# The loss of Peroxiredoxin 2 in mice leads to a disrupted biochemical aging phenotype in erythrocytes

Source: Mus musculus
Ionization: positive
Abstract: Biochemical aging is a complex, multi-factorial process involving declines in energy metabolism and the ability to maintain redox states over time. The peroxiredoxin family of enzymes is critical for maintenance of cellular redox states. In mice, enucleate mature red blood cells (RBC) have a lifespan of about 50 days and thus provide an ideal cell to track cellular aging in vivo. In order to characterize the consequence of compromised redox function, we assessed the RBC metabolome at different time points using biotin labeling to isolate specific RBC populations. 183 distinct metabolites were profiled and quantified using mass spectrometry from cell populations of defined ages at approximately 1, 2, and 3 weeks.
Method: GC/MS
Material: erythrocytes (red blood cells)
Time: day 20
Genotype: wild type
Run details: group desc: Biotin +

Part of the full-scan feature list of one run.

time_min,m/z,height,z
14.72,237.3,6.2e4,-
14.72,387.4,6.1e4,-
14.72,402.3,6.1e4,-
14.72,452.9,6.0e4,-
14.72,238.2,5.9e4,-
14.73,243.3,2.4e5,-
14.73,429.2,2.1e5,-
14.73,267.1,2.0e5,-
14.73,102.1,1.6e5,-
14.73,240.3,1.6e5,-
14.73,100.2,1.5e5,-
14.73,271.9,1.2e5,-
14.73,322.5,9.9e4,-
14.73,344.8,8.8e4,-
14.73,251.9,7.9e4,-
14.73,349.9,7.6e4,-
14.73,52.1,6.5e4,-
14.73,431.0,6.4e4,-
14.73,414.8,1.2e5,-
14.73,267.9,8.8e4,-
14.74,177.6,6.8e4,-
14.74,279.6,1.0e5,-
14.75,266.1,6.1e4,-
14.75,149.5,8.8e4,-
14.76,128.5,2.4e5,-
14.76,328.2,1.5e5,-
14.76,194.1,9.1e4,-
14.76,94.3,1.2e5,-
14.76,105.3,7.9e4,-
14.76,111.4,7.0e4,-
14.77,205.8,1.2e5,-
14.77,353.7,6.9e4,-
14.77,317.3,6.3e4,-
14.78,203.2,7.8e4,-
14.78,280.4,9.9e4,-
14.78,197.1,9.3e4,-
14.78,401.1,8.8e4,-
14.79,329.8,8.3e4,-
14.79,279.7,1.1e5,-
14.79,149.4,8.4e4,-
14.80,219.7,7.0e4,-
14.80,339.2,6.4e4,-
14.81,175.5,6.4e4,-
14.81,204.4,7.7e4,-
14.81,148.6,6.7e4,-
14.82,284.2,7.3e4,-
14.82,329.5,9.3e4,-
14.82,189.4,7.1e4,-
14.83,194.1,8.3e4,-
14.83,430.1,6.6e4,-
14.84,195.1,6.9e4,-
14.84,250.0,6.0e4,-
14.84,267.0,1.5e5,-
14.84,279.0,6.1e4,-
14.85,222.3,6.0e4,-
14.85,205.8,1.7e5,-
14.85,266.2,6.0e4,-
14.86,325.2,1.3e5,-
14.86,179.1,8.2e4,-
14.86,340.3,1.5e5,-
14.86,71.9,1.1e5,-
14.87,265.3,1.2e5,-
14.87,415.1,1.1e5,-
14.87,489.3,6.7e4,1
14.87,204.1,9.8e4,-
14.87,339.8,6.9e4,-
14.87,163.2,5.9e4,-
14.87,354.6,1.1e5,-
14.87,131.2,1.0e5,-
14.87,145.4,8.9e4,-
14.87,203.3,8.3e4,-
14.88,269.1,7.8e4,1
14.88,128.8,6.3e4,-
14.88,429.9,5.9e4,-
14.88,165.1,6.8e4,-
14.89,280.5,2.2e5,-
14.89,161.3,7.6e4,-
14.89,299.1,7.1e4,-
14.89,133.6,6.1e4,-
14.89,79.0,6.3e4,-
14.89,503.2,6.1e4,-
14.89,220.2,6.0e4,-
14.90,71.1,6.0e4,-
14.91,188.9,8.6e4,-
14.91,89.2,7.7e4,-
14.91,279.1,6.4e4,-
14.91,323.1,5.9e4,-
14.92,343.8,8.7e4,-
14.92,399.1,6.0e4,-
14.92,72.3,2.3e5,-
14.92,329.2,1.1e5,-
14.93,131.2,7.5e4,-
14.93,80.0,6.4e4,-
14.93,203.2,7.8e4,-
14.94,354.5,7.0e4,-
14.94,431.0,6.3e4,-
14.94,340.5,1.6e5,-
14.94,149.1,9.5e4,-
14.94,103.1,6.4e4,-
14.94,268.6,6.2e4,-
